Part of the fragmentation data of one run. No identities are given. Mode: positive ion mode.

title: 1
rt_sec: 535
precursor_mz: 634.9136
mz_values: [138.010, 158.963, 217.103, 226.951, 228.957, 235.090, 253.061, 265.112, 265.955, 274.108, 277.105, 280.898, 291.228, 294.863, 294.946, 295.944, 296.886, 307.220, 315.911, 331.185, 362.920, 449.291, 514.895, 523.197, 546.810, 562.582, 611.781, 617.494]
intensity_values: [145, 395, 147, 999, 106, 164, 164, 117, 114, 134, 147, 128, 100, 122, 131, 189, 120, 136, 103, 161, 109, 167, 139, 109, 131, 117, 136, 117]

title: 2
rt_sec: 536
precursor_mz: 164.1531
mz_values: [106.063, 119.075, 120.081, 121.086, 122.096, 132.066, 132.087, 134.096, 135.104, 136.105, 147.107, 148.109, 149.120, 155.056]
intensity_values: [106, 104, 122, 56, 90, 110, 54, 331, 999, 93, 97, 165, 162, 99]

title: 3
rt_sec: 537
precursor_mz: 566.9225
mz_values: [61.094, 90.978, 151.151, 158.963, 188.080, 194.938, 207.098, 208.107, 226.948, 251.121, 310.182, 313.848, 316.700, 344.847, 349.129, 365.325, 373.145, 394.399, 398.870, 431.305, 467.337, 487.004, 509.279, 532.368, 564.221, 564.349, 565.247, 565.356]
intensity_values: [174, 228, 228, 999, 222, 194, 174, 201, 501, 164, 164, 194, 239, 153, 177, 167, 140, 157, 160, 150, 181, 140, 201, 208, 143, 160, 177, 147]

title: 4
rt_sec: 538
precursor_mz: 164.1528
mz_values: [60.984, 91.056, 107.070, 119.060, 120.082, 121.086, 133.074, 134.096, 135.104, 136.109, 143.967, 148.112, 149.118, 150.118]
intensity_values: [89, 91, 71, 79, 252, 93, 59, 520, 999, 262, 69, 270, 412, 117]

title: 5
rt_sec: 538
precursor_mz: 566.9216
mz_values: [158.966, 197.078, 226.951, 227.947, 228.949, 230.934, 239.132, 267.119, 289.150, 294.943, 298.921, 349.271, 362.945, 367.169, 371.165, 390.878, 391.134, 399.960, 429.254, 439.245, 464.255, 487.440, 497.310, 507.279, 510.524, 524.856, 542.167, 565.395]
intensity_values: [242, 91, 999, 72, 75, 65, 79, 72, 93, 91, 84, 75, 77, 63, 88, 70, 102, 75, 77, 79, 59, 86, 70, 81, 59, 86, 66, 84]

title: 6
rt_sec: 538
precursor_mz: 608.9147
mz_values: [93.075, 107.087, 117.069, 134.998, 158.962, 161.130, 162.137, 171.938, 189.160, 200.953, 203.139, 216.180, 226.891, 226.952, 255.203, 293.221, 320.025, 331.254, 336.921, 362.921, 374.092, 414.227, 447.825, 458.296, 483.257, 559.806, 606.413, 607.295]
intensity_values: [220, 146, 175, 153, 153, 165, 137, 153, 178, 999, 181, 220, 146, 344, 150, 172, 169, 194, 188, 188, 175, 175, 188, 159, 204, 207, 143, 156]

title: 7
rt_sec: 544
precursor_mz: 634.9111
mz_values: [90.978, 106.983, 142.996, 158.966, 225.926, 226.951, 250.154, 294.941, 295.184, 329.232, 336.312, 337.111, 338.963, 339.139, 374.238, 398.878, 405.175, 410.827, 430.917, 437.253, 440.225, 458.850, 506.848, 549.387, 593.921, 616.802, 631.354, 633.152]
intensity_values: [123, 131, 118, 342, 161, 999, 133, 269, 113, 111, 131, 131, 126, 128, 123, 108, 103, 113, 126, 128, 103, 111, 131, 106, 111, 126, 106, 803]

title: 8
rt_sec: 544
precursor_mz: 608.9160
mz_values: [135.005, 158.960, 200.951, 227.950, 249.176, 249.915, 255.127, 268.928, 284.219, 298.173, 315.155, 336.863, 336.934, 337.865, 337.938, 342.913, 398.876, 404.911, 418.258, 421.174, 469.203, 488.398, 493.805, 546.485, 548.417, 548.809, 606.383, 607.363]
intensity_values: [135, 108, 999, 88, 103, 118, 86, 162, 128, 108, 113, 66, 204, 115, 76, 101, 118, 88, 69, 86, 135, 61, 79, 79, 81, 142, 145, 96]

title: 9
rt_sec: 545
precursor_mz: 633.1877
mz_values: [135.003, 204.048, 217.927, 220.934, 226.887, 226.952, 227.944, 228.966, 243.942, 252.887, 271.105, 274.141, 293.170, 294.856, 294.938, 353.916, 362.931, 382.328, 419.264, 430.893, 451.775, 500.367, 519.054, 542.398, 547.425, 556.895, 631.359, 631.584]
intensity_values: [112, 128, 131, 133, 93, 999, 95, 112, 155, 136, 82, 103, 109, 84, 128, 131, 256, 161, 125, 106, 87, 98, 109, 120, 142, 90, 128, 128]

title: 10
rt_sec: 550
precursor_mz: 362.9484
mz_values: [90.972, 158.965, 160.971, 218.128, 219.107, 223.138, 226.949, 235.130, 237.952, 249.154, 251.081, 306.245, 321.169, 361.251, 361.339, 361.365]
intensity_values: [397, 999, 548, 806, 591, 644, 881, 634, 269, 376, 387, 387, 365, 258, 365, 473]

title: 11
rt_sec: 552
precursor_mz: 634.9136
mz_values: [90.978, 117.069, 122.069, 129.069, 158.964, 162.134, 189.162, 211.150, 214.128, 226.951, 228.953, 239.181, 251.121, 256.180, 275.130, 277.095, 294.945, 295.235, 297.215, 301.139, 307.161, 309.128, 331.236, 352.237, 360.850, 416.364, 461.206, 633.141]
intensity_values: [133, 130, 106, 148, 400, 124, 146, 130, 113, 999, 110, 153, 106, 130, 115, 108, 195, 110, 135, 137, 126, 110, 139, 130, 108, 161, 126, 124]

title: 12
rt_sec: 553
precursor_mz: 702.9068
mz_values: [160.972, 213.949, 216.920, 226.951, 226.995, 276.935, 294.940, 298.915, 349.277, 360.317, 361.280, 361.333, 362.336, 362.930, 363.311, 365.130, 365.244, 367.209, 393.288, 429.855, 430.916, 438.230, 498.902, 514.848, 563.322, 664.547, 696.736, 701.393]
intensity_values: [132, 106, 91, 999, 108, 108, 208, 121, 125, 106, 98, 134, 96, 251, 130, 106, 106, 102, 102, 104, 108, 108, 111, 121, 94, 121, 94, 94]

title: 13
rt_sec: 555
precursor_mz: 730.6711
mz_values: [175.044, 209.079, 226.953, 243.943, 277.937, 279.122, 357.166, 360.331, 363.160, 392.189, 392.295, 393.151, 393.299, 393.347, 394.301, 395.310, 396.298, 398.127, 404.910, 413.255, 420.104, 457.850, 459.877, 503.417, 515.884, 608.880, 728.452, 728.640]
intensity_values: [83, 80, 163, 96, 58, 56, 58, 60, 84, 78, 73, 60, 999, 80, 208, 111, 58, 59, 75, 56, 84, 79, 66, 59, 55, 60, 78, 60]

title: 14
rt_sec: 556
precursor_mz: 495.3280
mz_values: [90.977, 158.966, 174.950, 185.001, 191.062, 199.112, 209.079, 226.947, 229.105, 244.904, 257.146, 265.106, 265.154, 271.908, 295.140, 308.150, 317.112, 336.820, 361.233, 382.317, 413.268, 429.259, 443.179, 443.803, 491.601, 493.226, 493.766]
intensity_values: [257, 296, 140, 329, 101, 296, 223, 999, 145, 223, 145, 184, 313, 290, 257, 385, 234, 251, 251, 190, 257, 257, 296, 251, 162, 156, 341]

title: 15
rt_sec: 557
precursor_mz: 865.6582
mz_values: [135.003, 158.969, 226.957, 272.082, 294.945, 296.986, 307.193, 311.007, 320.880, 381.154, 393.300, 394.295, 397.286, 413.272, 437.874, 456.834, 495.304, 496.077, 496.311, 496.467, 497.332, 524.828, 540.889, 543.076, 582.872, 590.817, 784.790, 855.755]
intensity_values: [227, 176, 390, 183, 180, 152, 193, 173, 193, 142, 941, 250, 139, 186, 180, 132, 999, 207, 339, 135, 183, 146, 146, 196, 180, 139, 125, 139]

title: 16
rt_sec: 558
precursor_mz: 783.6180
mz_values: [158.962, 193.075, 200.952, 226.951, 310.925, 362.951, 378.923, 379.915, 393.298, 394.305, 395.299, 396.298, 409.360, 413.267, 414.275, 415.268, 441.884, 442.144, 443.928, 446.893, 447.884, 480.770, 508.278, 514.877, 514.931, 534.855, 647.634, 781.514]
intensity_values: [265, 125, 122, 311, 122, 117, 306, 117, 804, 433, 174, 112, 132, 999, 205, 119, 138, 153, 130, 122, 132, 135, 135, 112, 132, 145, 130, 132]

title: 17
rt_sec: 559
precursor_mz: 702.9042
mz_values: [90.976, 154.103, 158.960, 184.073, 224.086, 226.952, 227.952, 243.944, 294.938, 302.923, 314.903, 317.178, 338.127, 347.282, 360.913, 362.855, 362.930, 371.205, 405.294, 415.265, 430.930, 432.918, 448.383, 543.472, 546.804, 566.846, 566.892, 664.952]
intensity_values: [243, 171, 366, 181, 198, 999, 342, 144, 284, 175, 168, 144, 144, 171, 150, 188, 674, 164, 260, 150, 287, 178, 205, 147, 137, 140, 188, 178]

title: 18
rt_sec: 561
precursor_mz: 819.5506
mz_values: [226.951, 243.947, 270.982, 283.219, 287.091, 338.965, 339.045, 352.893, 357.006, 362.923, 404.901, 422.885, 429.235, 446.900, 478.859, 488.881, 496.854, 518.285, 534.020, 611.325, 617.565, 670.798, 691.088, 766.792, 805.713, 806.770, 816.795, 817.569]
intensity_values: [635, 945, 621, 540, 527, 594, 594, 607, 540, 662, 864, 729, 513, 621, 527, 702, 527, 621, 635, 999, 594, 607, 716, 662, 581, 581, 716, 743]

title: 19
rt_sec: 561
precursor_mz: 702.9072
mz_values: [158.963, 184.072, 200.954, 226.951, 227.964, 237.104, 242.925, 252.130, 264.932, 294.938, 313.164, 331.194, 335.118, 381.288, 430.899, 455.821, 463.900, 472.889, 479.181, 498.902, 526.801, 564.432, 566.902, 610.808, 634.260, 643.399, 699.511, 700.569]
intensity_values: [192, 131, 149, 999, 131, 107, 83, 131, 81, 199, 105, 105, 79, 92, 81, 92, 90, 120, 127, 107, 98, 87, 103, 81, 98, 85, 111, 101]

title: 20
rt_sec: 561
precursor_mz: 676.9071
mz_values: [107.969, 133.088, 137.092, 150.127, 171.001, 200.952, 226.948, 246.127, 260.979, 265.007, 268.938, 268.961, 270.982, 278.111, 294.930, 309.865, 310.938, 336.926, 340.877, 362.968, 382.201, 404.917, 413.269, 446.908, 573.446, 608.818, 609.835, 642.894]
intensity_values: [125, 131, 140, 149, 146, 999, 516, 143, 163, 201, 277, 128, 160, 131, 163, 169, 119, 711, 128, 117, 122, 114, 160, 143, 125, 157, 119, 131]

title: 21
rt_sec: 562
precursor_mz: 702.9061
mz_values: [158.964, 184.070, 184.887, 206.128, 226.951, 227.954, 249.179, 294.938, 310.929, 310.953, 351.147, 351.188, 353.908, 362.867, 362.928, 363.922, 364.913, 370.160, 393.290, 430.830, 430.922, 491.172, 521.808, 598.551, 631.373, 637.363, 699.502, 701.383]
intensity_values: [244, 86, 78, 129, 999, 171, 91, 229, 117, 80, 86, 82, 93, 78, 261, 108, 101, 76, 106, 102, 177, 106, 73, 101, 89, 104, 76, 106]

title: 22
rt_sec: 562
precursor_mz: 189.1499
mz_values: [106.905, 108.904, 134.097, 135.103, 144.079, 148.113, 149.117, 150.121, 156.101, 159.084, 173.103]
intensity_values: [63, 94, 660, 162, 190, 193, 999, 242, 184, 151, 135]

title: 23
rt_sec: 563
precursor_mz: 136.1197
mz_values: [91.053, 93.069, 94.064, 95.084, 104.048, 105.057, 106.065, 107.071, 108.080, 118.066, 119.058, 119.076, 120.080, 121.088, 122.050, 122.091, 132.085, 133.086, 134.097]
intensity_values: [65, 61, 68, 141, 60, 66, 179, 59, 67, 32, 77, 78, 999, 954, 59, 66, 37, 56, 226]

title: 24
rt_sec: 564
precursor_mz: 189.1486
mz_values: [103.957, 106.907, 108.902, 134.097, 135.104, 136.181, 148.112, 149.120, 160.116, 173.115, 174.116]
intensity_values: [164, 140, 98, 999, 422, 54, 134, 767, 119, 110, 158]

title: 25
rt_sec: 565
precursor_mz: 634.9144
mz_values: [158.966, 177.099, 200.957, 226.873, 226.952, 227.958, 228.955, 229.100, 250.189, 264.145, 271.145, 277.139, 292.823, 292.922, 294.933, 296.904, 336.937, 352.918, 362.846, 362.927, 393.295, 396.891, 443.226, 475.363, 512.488, 568.852, 597.270, 598.428]
intensity_values: [173, 90, 88, 100, 999, 175, 94, 83, 106, 144, 79, 110, 71, 98, 111, 100, 92, 71, 79, 169, 86, 94, 92, 83, 96, 71, 108, 111]

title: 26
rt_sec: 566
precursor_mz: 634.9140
mz_values: [117.988, 158.965, 187.145, 208.067, 226.952, 227.962, 228.948, 232.919, 247.097, 249.151, 267.128, 294.943, 295.950, 359.264, 361.909, 362.846, 362.922, 363.930, 368.886, 420.320, 430.922, 463.907, 502.886, 564.231, 588.357, 632.490, 632.595, 632.875]
intensity_values: [67, 154, 69, 66, 999, 88, 76, 88, 73, 98, 85, 183, 116, 75, 78, 85, 107, 70, 72, 69, 78, 81, 73, 92, 69, 82, 78, 95]

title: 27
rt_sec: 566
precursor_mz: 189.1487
mz_values: [93.069, 106.899, 119.069, 130.959, 132.082, 133.086, 134.096, 135.102, 146.095, 147.107, 148.108, 149.120, 149.840, 150.125, 160.110, 172.110, 173.101, 174.114]
intensity_values: [75, 54, 115, 102, 127, 127, 999, 147, 127, 102, 99, 378, 43, 77, 106, 102, 90, 99]

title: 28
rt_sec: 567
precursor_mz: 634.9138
mz_values: [90.985, 158.966, 168.081, 173.079, 200.943, 218.129, 226.015, 226.952, 227.009, 227.952, 230.927, 263.125, 280.903, 287.155, 294.942, 298.921, 302.888, 331.216, 354.945, 362.921, 387.257, 480.943, 502.879, 523.304, 534.402, 549.415, 590.761, 633.413]
intensity_values: [65, 173, 47, 70, 47, 60, 46, 999, 49, 119, 61, 62, 50, 51, 85, 48, 58, 57, 44, 135, 47, 70, 68, 56, 54, 53, 48, 68]

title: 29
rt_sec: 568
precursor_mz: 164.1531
mz_values: [92.055, 93.061, 94.063, 105.059, 107.075, 108.079, 120.080, 121.092, 134.074, 134.095, 135.104, 135.148, 135.973, 136.107, 136.149, 137.117, 145.078, 148.112, 149.118, 150.127, 151.064, 151.121]
intensity_values: [81, 103, 86, 55, 62, 74, 88, 149, 84, 695, 999, 28, 93, 164, 57, 29, 94, 183, 161, 90, 83, 45]

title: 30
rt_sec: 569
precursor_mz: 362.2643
mz_values: [90.974, 91.985, 158.962, 226.943, 230.069, 240.052, 261.162, 317.205, 344.232, 357.773]
intensity_values: [778, 220, 999, 402, 622, 545, 597, 597, 674, 584]

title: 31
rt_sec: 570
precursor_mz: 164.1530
mz_values: [91.051, 105.055, 117.922, 120.081, 121.081, 122.089, 123.113, 134.096, 135.103, 135.929, 136.104, 137.085, 146.095, 148.112, 148.828, 149.120, 150.005, 162.126]
intensity_values: [102, 79, 67, 120, 86, 90, 73, 695, 999, 35, 183, 86, 222, 255, 84, 377, 33, 92]

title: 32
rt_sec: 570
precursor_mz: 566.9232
mz_values: [90.976, 132.982, 156.950, 158.963, 158.991, 159.959, 162.029, 200.951, 211.091, 226.951, 227.949, 228.950, 265.104, 275.195, 298.904, 299.190, 333.201, 340.348, 366.915, 386.928, 417.280, 422.848, 432.810, 513.196, 524.839, 532.858, 535.323, 565.364]
intensity_values: [122, 88, 86, 660, 102, 78, 90, 70, 94, 999, 110, 80, 82, 74, 72, 100, 110, 72, 86, 72, 78, 68, 86, 68, 100, 94, 102, 70]

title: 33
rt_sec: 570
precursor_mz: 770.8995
mz_values: [158.961, 179.135, 184.069, 200.951, 221.075, 226.951, 227.952, 237.077, 242.953, 294.945, 337.263, 362.927, 370.910, 413.269, 430.913, 431.916, 431.953, 497.382, 537.425, 550.215, 568.899, 583.864, 702.847, 708.832, 711.856, 718.850, 768.397, 768.524]
intensity_values: [149, 135, 306, 129, 168, 999, 126, 138, 126, 188, 138, 603, 174, 138, 460, 177, 121, 132, 126, 129, 135, 143, 126, 146, 126, 157, 154, 138]

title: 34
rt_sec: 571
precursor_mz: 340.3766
mz_values: [129.986, 253.133, 298.309, 321.234, 338.331]
intensity_values: [999, 689, 365, 405, 797]

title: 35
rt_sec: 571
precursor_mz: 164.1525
mz_values: [65.977, 103.053, 106.065, 109.093, 119.064, 120.082, 121.088, 134.095, 135.103, 136.111, 137.159, 146.095, 146.853, 147.097, 148.112, 149.119, 150.116]
intensity_values: [45, 56, 105, 61, 53, 155, 146, 436, 999, 71, 40, 45, 32, 47, 115, 167, 66]

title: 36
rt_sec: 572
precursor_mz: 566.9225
mz_values: [118.969, 158.029, 158.964, 159.967, 173.080, 223.093, 226.952, 227.955, 230.934, 242.169, 255.120, 267.118, 285.162, 294.937, 312.109, 321.168, 321.207, 337.132, 358.867, 362.931, 363.929, 434.891, 483.938, 544.810, 563.866, 565.327, 565.338, 565.389]
intensity_values: [99, 73, 225, 113, 79, 63, 999, 143, 63, 67, 53, 69, 62, 59, 43, 93, 50, 46, 109, 76, 69, 43, 76, 59, 49, 47, 44, 50]

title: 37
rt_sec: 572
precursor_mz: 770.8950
mz_values: [135.005, 185.068, 200.953, 226.951, 235.129, 264.134, 277.956, 336.917, 361.337, 362.859, 362.930, 363.928, 365.062, 366.908, 390.849, 393.296, 399.179, 408.924, 414.266, 424.914, 430.912, 432.935, 433.954, 566.880, 569.817, 610.510, 728.730, 766.497]
intensity_values: [150, 141, 211, 999, 192, 186, 131, 138, 150, 144, 410, 314, 179, 154, 131, 147, 144, 135, 189, 150, 493, 170, 186, 166, 144, 147, 135, 173]

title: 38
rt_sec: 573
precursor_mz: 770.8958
mz_values: [158.965, 184.074, 211.208, 226.950, 274.150, 289.003, 291.098, 294.940, 307.942, 320.950, 336.932, 362.927, 363.918, 364.978, 407.666, 414.266, 428.899, 430.915, 444.872, 453.989, 472.899, 498.836, 566.899, 609.807, 641.137, 700.529, 728.746, 765.522]
intensity_values: [268, 277, 131, 999, 91, 146, 100, 93, 109, 93, 175, 552, 100, 131, 146, 106, 115, 288, 97, 117, 91, 135, 97, 93, 93, 113, 115, 97]

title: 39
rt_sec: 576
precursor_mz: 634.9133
mz_values: [158.964, 226.953, 227.271, 227.952, 228.961, 244.969, 252.875, 263.119, 277.174, 294.938, 296.992, 301.219, 309.335, 349.121, 362.930, 391.252, 399.347, 430.924, 435.200, 458.790, 498.824, 527.380, 570.854, 573.444, 577.354, 591.436, 631.874, 634.920]
intensity_values: [433, 999, 77, 157, 126, 104, 80, 77, 80, 181, 97, 133, 126, 99, 88, 93, 95, 113, 117, 82, 113, 104, 126, 137, 99, 128, 99, 82]

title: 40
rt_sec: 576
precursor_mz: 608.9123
mz_values: [158.960, 165.054, 200.952, 202.952, 215.066, 226.949, 249.148, 250.179, 265.955, 268.953, 270.980, 272.910, 279.159, 294.941, 314.883, 336.929, 388.858, 395.162, 405.848, 407.152, 420.845, 459.374, 473.290, 514.892, 576.407, 606.349, 607.255, 607.393]
intensity_values: [187, 80, 999, 71, 95, 235, 99, 117, 103, 86, 97, 73, 82, 208, 86, 180, 71, 82, 95, 80, 103, 90, 86, 90, 86, 76, 84, 78]

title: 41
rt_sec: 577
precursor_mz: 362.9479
mz_values: [90.978, 122.979, 140.961, 158.962, 182.886, 209.040, 226.952, 230.057, 240.040, 249.143, 272.038, 273.162, 275.030, 279.078, 358.373, 361.158, 361.226]
intensity_values: [175, 270, 280, 999, 222, 349, 471, 243, 259, 190, 264, 259, 169, 270, 206, 280, 259]

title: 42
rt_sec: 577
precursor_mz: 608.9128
mz_values: [90.976, 135.019, 198.945, 200.951, 201.952, 202.971, 203.956, 219.097, 226.948, 252.854, 255.230, 263.125, 265.960, 269.943, 270.979, 294.923, 298.914, 310.991, 311.051, 336.928, 378.928, 381.295, 418.843, 443.931, 486.835, 541.242, 541.376, 605.856]
intensity_values: [125, 94, 99, 999, 103, 101, 103, 81, 153, 97, 83, 97, 88, 94, 186, 86, 105, 144, 81, 241, 92, 97, 109, 94, 118, 97, 94, 118]

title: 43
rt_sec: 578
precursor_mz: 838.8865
mz_values: [158.965, 226.951, 265.951, 270.976, 271.080, 294.938, 313.058, 336.924, 362.924, 363.953, 365.936, 375.940, 427.308, 430.912, 447.932, 462.877, 479.966, 493.281, 498.899, 509.793, 530.861, 565.870, 566.909, 569.066, 618.803, 656.750, 758.828, 775.026]
intensity_values: [221, 999, 134, 164, 178, 245, 134, 134, 818, 148, 144, 151, 181, 861, 154, 151, 144, 154, 480, 168, 134, 154, 137, 151, 181, 198, 137, 188]

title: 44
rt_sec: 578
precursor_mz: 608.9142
mz_values: [132.984, 135.002, 158.962, 200.953, 201.953, 201.977, 207.094, 226.952, 249.147, 255.237, 270.972, 288.130, 290.927, 325.974, 336.821, 336.928, 347.185, 375.867, 442.251, 507.325, 541.414, 554.804, 555.447, 563.411, 592.809, 605.258, 606.439, 606.728]
intensity_values: [153, 153, 132, 999, 135, 114, 120, 252, 120, 132, 261, 120, 138, 117, 114, 120, 126, 144, 162, 138, 135, 150, 132, 126, 141, 144, 126, 162]

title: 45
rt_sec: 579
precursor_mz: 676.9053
mz_values: [158.962, 200.950, 202.990, 205.123, 211.094, 223.809, 226.950, 265.101, 265.966, 321.131, 322.910, 336.926, 348.901, 352.908, 362.916, 363.242, 377.288, 403.081, 404.912, 405.828, 419.356, 474.968, 515.909, 534.830, 566.884, 605.778, 611.945, 673.544]
intensity_values: [171, 999, 80, 87, 81, 107, 202, 93, 81, 81, 84, 329, 72, 84, 80, 81, 92, 73, 78, 99, 95, 75, 80, 93, 92, 81, 95, 75]

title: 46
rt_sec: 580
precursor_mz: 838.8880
mz_values: [128.960, 200.946, 226.950, 227.960, 228.951, 294.946, 296.152, 362.927, 363.936, 364.941, 367.149, 416.863, 430.830, 430.917, 456.833, 481.888, 498.900, 499.894, 500.915, 559.843, 568.892, 609.803, 634.864, 638.792, 642.857, 691.332, 733.785, 835.521]
intensity_values: [111, 116, 689, 109, 123, 155, 165, 825, 116, 97, 102, 99, 111, 999, 131, 160, 242, 174, 114, 114, 123, 102, 206, 111, 133, 135, 119, 126]

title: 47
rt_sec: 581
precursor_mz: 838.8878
mz_values: [129.993, 158.963, 226.952, 227.148, 243.942, 283.123, 289.935, 294.939, 340.210, 362.927, 394.874, 418.861, 430.918, 433.847, 439.872, 448.962, 476.890, 498.902, 499.911, 500.857, 592.811, 614.778, 621.894, 634.852, 699.046, 770.858, 771.096, 775.806]
intensity_values: [91, 344, 564, 87, 89, 130, 87, 91, 97, 610, 115, 89, 999, 97, 89, 95, 89, 288, 106, 106, 138, 104, 91, 102, 112, 106, 108, 99]

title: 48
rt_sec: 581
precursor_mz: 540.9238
mz_values: [133.065, 135.001, 139.080, 158.963, 163.037, 175.962, 200.951, 201.961, 226.951, 237.121, 252.147, 252.872, 265.971, 268.936, 277.101, 298.913, 300.915, 383.905, 387.286, 393.309, 403.242, 429.209, 441.216, 472.385, 505.303, 510.335, 538.281, 539.302]
intensity_values: [192, 270, 96, 121, 119, 112, 999, 91, 140, 91, 55, 112, 75, 133, 128, 103, 75, 71, 98, 62, 123, 80, 78, 91, 112, 121, 110, 117]

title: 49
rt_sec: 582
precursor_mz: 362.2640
mz_values: [90.978, 104.965, 109.102, 158.963, 169.048, 226.949, 229.024, 240.063, 271.147]
intensity_values: [354, 290, 246, 999, 187, 512, 212, 285, 153]

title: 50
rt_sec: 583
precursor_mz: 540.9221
mz_values: [114.088, 135.000, 158.964, 181.080, 184.982, 186.093, 200.954, 201.946, 202.957, 225.047, 226.949, 235.169, 238.907, 242.939, 255.241, 263.129, 269.070, 270.977, 282.277, 305.949, 311.129, 323.151, 329.221, 330.986, 339.179, 347.172, 539.279, 539.413]
intensity_values: [179, 435, 168, 122, 122, 105, 999, 120, 262, 134, 154, 154, 131, 145, 108, 191, 114, 108, 100, 157, 154, 97, 102, 117, 100, 128, 114, 162]

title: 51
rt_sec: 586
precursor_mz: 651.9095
mz_values: [158.965, 197.074, 200.955, 211.005, 226.953, 227.948, 242.921, 243.943, 244.977, 263.132, 265.967, 294.946, 307.154, 349.277, 352.909, 364.260, 379.162, 396.905, 448.940, 450.886, 491.339, 511.468, 536.411, 580.384, 616.801, 649.326, 649.468, 649.535]
intensity_values: [203, 137, 105, 130, 999, 114, 267, 110, 210, 123, 107, 155, 96, 107, 96, 166, 98, 176, 121, 114, 112, 100, 125, 119, 146, 100, 116, 107]

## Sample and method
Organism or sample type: Acropora yongei
Mass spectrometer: maXis
Material: coral tissue extract
Method: C18 UPLC, positive ESI, maXis Q-TOF
Extract: 70% methanol
Dataset: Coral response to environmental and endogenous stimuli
